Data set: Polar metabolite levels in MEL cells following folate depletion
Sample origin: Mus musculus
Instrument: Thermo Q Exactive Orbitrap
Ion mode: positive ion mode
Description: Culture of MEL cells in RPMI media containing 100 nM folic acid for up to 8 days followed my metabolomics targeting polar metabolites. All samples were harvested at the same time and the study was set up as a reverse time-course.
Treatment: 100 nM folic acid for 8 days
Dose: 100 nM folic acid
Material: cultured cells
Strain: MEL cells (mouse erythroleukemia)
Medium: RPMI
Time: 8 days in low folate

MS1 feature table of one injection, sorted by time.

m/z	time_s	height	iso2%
477.113	587	6.5e4	-
111.092	588	4.6e5	-
493.091	588	4.0e5	-
529.113	588	3.2e5	-
431.119	588	3.1e5	-
362.039	588	2.7e5	-
407.115	588	2.3e5	-
494.159	588	2.3e5	-
420.072	588	2.1e5	-
420.318	588	2.0e5	-
382.087	589	9.4e4	-
345.077	589	6.4e4	-
86.096	591	7.0e5	-
421.110	591	4.7e5	-
263.049	591	4.2e5	-
470.143	591	2.9e5	-
427.106	592	5.9e5	-
369.072	592	6.8e4	-
317.082	593	8.0e5	4
368.091	593	7.8e5	-
389.121	593	7.0e5	-
333.060	593	6.7e5	-
130.055	593	6.3e5	-
480.113	593	4.7e5	-
166.063	593	3.8e5	-
351.032	593	3.5e5	-
500.148	594	7.3e4	-
353.096	594	5.9e4	-
446.068	595	6.7e5	-
71.073	595	3.6e5	-
395.161	595	3.6e5	-
185.236	595	3.2e5	-
367.095	595	2.8e5	-
318.177	595	2.4e5	-
445.072	595	2.0e5	-
412.114	595	2.0e5	-
516.126	595	1.9e5	-
502.064	596	6.4e4	-
297.588	596	5.7e4	-
170.042	597	7.3e5	-
263.054	597	4.5e5	-
264.047	597	4.0e5	-
357.008	597	2.8e5	79
355.011	597	2.5e5	-
252.108	597	2.4e5	-
263.002	597	2.2e5	-
482.197	597	2.1e5	-
332.069	597	1.7e5	-
298.039	600	7.1e5	-
560.078	600	3.6e5	-
130.159	600	3.3e5	-
89.107	600	2.9e5	-
279.686	600	2.6e5	-
102.128	600	2.6e5	-
90.055	600	2.3e5	-
383.039	600	2.2e5	-
441.138	600	1.9e5	-
302.084	600	1.5e5	-
313.143	600	1.5e5	-
366.023	600	1.4e5	-
424.364	600	1.3e5	-
535.121	600	1.2e5	-
300.645	600	1.2e5	-
507.114	600	1.1e5	-
277.179	600	1.1e5	-
394.078	600	9.9e4	-
351.041	601	4.0e5	-
266.086	602	3.0e5	-
309.129	602	2.4e5	-
319.044	602	1.8e5	-
105.110	602	1.8e5	-
327.008	602	1.7e5	-
329.005	602	1.5e5	-
303.067	602	1.4e5	-
297.043	602	1.3e5	-
491.179	602	1.2e5	-
393.290	602	1.1e5	-
421.335	602	9.7e4	-
278.087	602	9.4e4	-
295.113	602	9.2e4	-
297.057	602	8.4e4	-
541.188	602	8.3e4	-
306.130	602	7.7e4	-
290.269	602	7.6e4	-
311.269	602	7.5e4	-
444.332	602	7.3e4	-
490.225	602	7.0e4	-
374.096	603	9.7e4	-
88.076	604	3.4e5	-
156.026	604	3.3e5	-
895.359	604	2.8e5	-
611.101	604	2.4e5	-
353.120	604	1.5e5	-
285.119	604	1.4e5	-
420.332	604	1.2e5	-
274.068	604	1.2e5	-
300.201	604	1.1e5	-
339.091	604	1.1e5	-
324.997	604	1.1e5	-
347.050	604	1.0e5	-
333.076	604	9.0e4	-
464.120	604	8.7e4	-
332.046	604	8.1e4	-
348.043	604	8.0e4	-
284.032	604	7.8e4	-
364.064	604	7.2e4	-
479.074	604	6.9e4	-
452.082	604	5.7e4	-
165.088	607	7.2e5	-
149.023	607	5.0e5	-
360.150	607	4.6e5	-
122.081	607	3.5e5	-
302.063	607	3.1e5	-
291.640	607	3.0e5	-
192.050	607	2.9e5	-
476.161	607	2.8e5	-
119.090	607	2.8e5	-
178.009	607	2.7e5	-
279.159	607	2.6e5	-
162.076	607	2.4e5	-
305.029	607	2.3e5	-
219.097	607	2.0e5	-
271.103	607	1.9e5	-
239.148	607	1.7e5	-
306.075	607	1.7e5	-
323.002	607	1.7e5	-
277.199	607	1.6e5	-
291.069	607	1.6e5	-
348.024	607	1.5e5	-
326.070	607	1.4e5	-
186.197	607	1.2e5	-
263.087	607	1.2e5	-
266.115	607	1.2e5	-
286.113	607	1.0e5	-
256.075	607	1.0e5	-
359.128	607	1.0e5	-
506.014	607	8.7e4	-
256.175	607	8.6e4	-
269.211	607	8.4e4	-
330.263	607	8.3e4	-
544.118	607	8.2e4	-
308.236	607	7.9e4	-
281.013	607	7.8e4	-
328.124	607	7.7e4	-
394.352	607	7.5e4	-
364.137	607	6.7e4	-
450.018	608	5.4e5	-
136.062	609	5.4e5	-
741.126	609	2.9e5	-
249.063	609	2.4e5	-
282.118	609	2.4e5	-
238.092	609	1.9e5	-
120.065	609	1.7e5	-
491.032	609	1.5e5	-
519.178	609	1.4e5	-
814.054	609	1.4e5	-
221.003	609	1.4e5	-
450.005	609	1.4e5	-
209.077	609	1.3e5	-
291.130	609	1.2e5	-
186.149	609	1.2e5	-
339.091	609	1.1e5	-
256.013	609	1.0e5	-
252.108	609	1.0e5	-
252.144	609	9.5e4	-
345.139	609	8.9e4	-
482.405	609	8.8e4	-
322.017	609	8.7e4	-
268.103	609	8.5e4	-
290.123	609	7.3e4	-
444.308	609	7.2e4	-
279.093	609	6.7e4	-
531.136	609	6.4e4	-
472.001	609	6.4e4	-
394.078	609	6.4e4	-
355.116	609	6.3e4	-
536.165	609	6.3e4	-
254.175	609	6.2e4	-
361.051	611	5.1e5	-
522.136	611	4.1e5	-
399.250	611	2.8e5	-
244.190	611	2.1e5	-
284.053	611	1.7e5	-
127.061	611	1.4e5	-
431.072	611	1.3e5	-
946.149	611	1.2e5	-
281.062	611	1.1e5	-
511.096	611	1.0e5	-
212.212	611	9.9e4	-
468.016	611	9.8e4	-
378.071	611	8.3e4	-
315.079	611	7.9e4	-
417.048	611	6.3e4	-
280.162	611	6.1e4	-
273.119	611	5.8e4	-
310.112	612	4.0e5	-
340.027	613	3.3e5	-
256.094	613	2.3e5	-
250.092	613	2.2e5	-
240.108	613	1.9e5	-
428.179	613	1.6e5	-
324.217	613	1.4e5	-
97.028	613	1.3e5	-
148.013	613	1.0e5	-
158.081	613	8.9e4	-
296.064	613	8.8e4	-
292.141	613	6.3e4	-
438.379	613	6.0e4	-
325.043	616	1.5e5	-
791.154	616	1.2e5	-
172.072	616	9.7e4	-
183.991	616	9.5e4	-
813.682	616	9.4e4	-
300.084	617	7.8e4	-
462.112	617	7.8e4	-
205.082	618	7.9e5	-
422.036	618	7.1e5	-
405.009	618	6.6e5	2
136.097	618	5.1e5	-
755.140	618	4.9e5	-
168.065	618	3.2e5	-
292.102	618	2.3e5	-
572.067	618	2.0e5	-
646.043	618	2.0e5	-
112.050	618	1.8e5	-
814.146	618	1.8e5	-
181.083	618	1.6e5	-
308.062	618	8.1e4	-
251.166	618	8.0e4	-
275.135	618	8.0e4	-
464.373	618	7.7e4	-
337.040	618	7.3e4	-
254.175	618	7.3e4	-
532.384	618	7.1e4	-
268.155	618	6.0e4	-
255.047	618	6.0e4	-
358.980	618	5.7e4	-
274.092	619	2.7e5	-
166.071	620	7.7e5	-
490.176	620	4.5e5	-
144.066	620	4.0e5	-
652.052	620	2.7e5	-
325.112	620	2.2e5	-
187.080	620	1.5e5	-
349.074	620	1.1e5	-
653.145	620	1.1e5	-
293.097	620	9.0e4	-
184.087	620	8.8e4	-
460.269	620	8.6e4	-
313.175	620	7.8e4	-
314.085	620	7.5e4	-
288.253	620	7.2e4	-
319.124	620	6.3e4	-
357.194	620	6.0e4	-
174.040	623	2.8e5	-
171.005	623	2.1e5	-
814.055	623	1.5e5	-
637.135	623	1.2e5	-
126.055	623	1.1e5	-
163.060	623	1.0e5	-
260.087	623	1.0e5	-
203.183	623	7.7e4	-
259.238	623	5.9e4	-
343.123	624	3.1e5	-
332.156	624	1.9e5	-
344.206	624	7.8e4	-
191.066	625	7.2e5	-
388.181	625	4.4e5	-
282.035	625	2.9e5	-
158.154	625	2.1e5	-
868.137	625	2.0e5	-
192.080	625	2.0e5	-
436.342	625	1.7e5	-
295.113	625	1.4e5	-
746.386	625	1.4e5	-
242.042	625	9.2e4	-
131.118	625	8.8e4	-
166.086	625	5.9e4	-
365.113	626	2.6e5	16
365.105	627	6.5e5	6
204.098	627	1.8e5	-
168.138	627	1.5e5	-
182.165	627	1.5e5	-
381.079	627	1.4e5	-
284.085	627	1.2e5	-
158.081	627	6.8e4	-
245.233	627	5.8e4	-
442.185	628	6.4e4	-
387.094	629	2.2e5	-
492.008	629	2.0e5	-
307.161	629	1.2e5	-
401.060	629	1.1e5	-
262.151	629	1.0e5	-
139.087	629	8.5e4	-
331.076	629	7.3e4	-
513.977	629	7.2e4	-
475.214	629	5.7e4	-
346.047	631	1.9e5	5
347.167	631	9.1e4	-
237.108	632	4.9e5	-
214.180	632	1.7e5	-
204.134	632	1.4e5	-
234.077	632	1.1e5	-
194.066	632	7.9e4	-
212.212	632	7.4e4	-
231.061	632	7.3e4	-
206.066	632	6.4e4	-
297.084	633	1.2e5	-
287.001	633	6.0e4	-
190.107	634	3.5e5	-
235.092	634	3.4e5	-
263.013	634	2.7e5	-
137.046	634	2.2e5	-
210.061	634	2.0e5	-
255.008	634	1.9e5	-
278.987	634	1.3e5	-
245.038	634	1.2e5	-
251.041	634	1.0e5	-
156.987	634	8.5e4	-
148.067	634	7.9e4	-
292.113	634	7.5e4	-
275.171	634	7.4e4	-
248.042	634	7.3e4	-
129.139	634	7.2e4	-
213.048	634	6.0e4	-
233.027	634	5.9e4	-
271.027	635	1.3e5	-
232.140	636	4.0e5	-
194.118	636	2.7e5	-
187.071	636	2.4e5	-
208.044	636	2.4e5	-
371.036	636	1.7e5	-
706.368	636	1.7e5	-
258.662	636	1.6e5	-
261.155	636	1.6e5	-
298.079	636	1.2e5	-
229.199	636	1.1e5	-
224.018	636	1.1e5	-
289.161	636	1.1e5	-
231.026	636	8.7e4	-
236.998	636	8.3e4	-
304.161	636	8.2e4	-
143.040	636	8.0e4	-
236.124	636	7.8e4	-
227.175	636	6.3e4	-
237.196	636	6.3e4	-
157.080	636	6.2e4	-
332.076	636	6.1e4	-
300.119	637	1.4e5	-
186.062	639	3.7e5	-
142.026	639	2.4e5	-
141.041	639	1.3e5	-
276.155	639	7.4e4	-
217.191	639	7.0e4	-
246.133	639	6.3e4	-
382.134	639	6.3e4	-
400.145	640	4.1e5	-
288.071	640	1.7e5	-
314.075	641	1.0e5	-
253.008	641	9.5e4	-
248.053	641	7.1e4	-
230.139	641	6.3e4	-
221.077	643	6.5e5	-
338.076	643	6.2e5	-
270.064	643	1.2e5	-
97.028	643	1.0e5	-
213.016	643	9.4e4	-
415.042	643	7.4e4	-
255.118	643	6.8e4	-
647.458	643	6.0e4	-
329.156	643	5.8e4	-
268.103	644	1.2e5	-
618.073	646	3.6e5	-
142.948	646	3.2e5	-
176.961	646	3.2e5	-
500.023	646	3.0e5	-
618.199	646	2.7e5	-
706.225	646	2.0e5	-
253.103	646	2.0e5	-
482.996	646	1.7e5	-
145.050	646	1.6e5	-
196.082	646	1.6e5	-
203.007	646	1.3e5	-
314.086	646	8.7e4	-
823.594	646	8.5e4	-
212.032	646	7.2e4	-
286.117	646	6.7e4	-
316.284	646	6.3e4	-
504.965	647	1.2e5	13
248.087	648	4.0e5	-
617.948	648	3.7e5	-
278.063	648	2.8e5	-
207.005	648	1.5e5	-
238.092	648	1.3e5	-
380.858	648	9.4e4	-
706.511	648	8.5e4	-
262.907	648	8.5e4	-
263.053	648	7.4e4	-
275.934	648	6.6e4	-
617.822	650	2.5e5	-
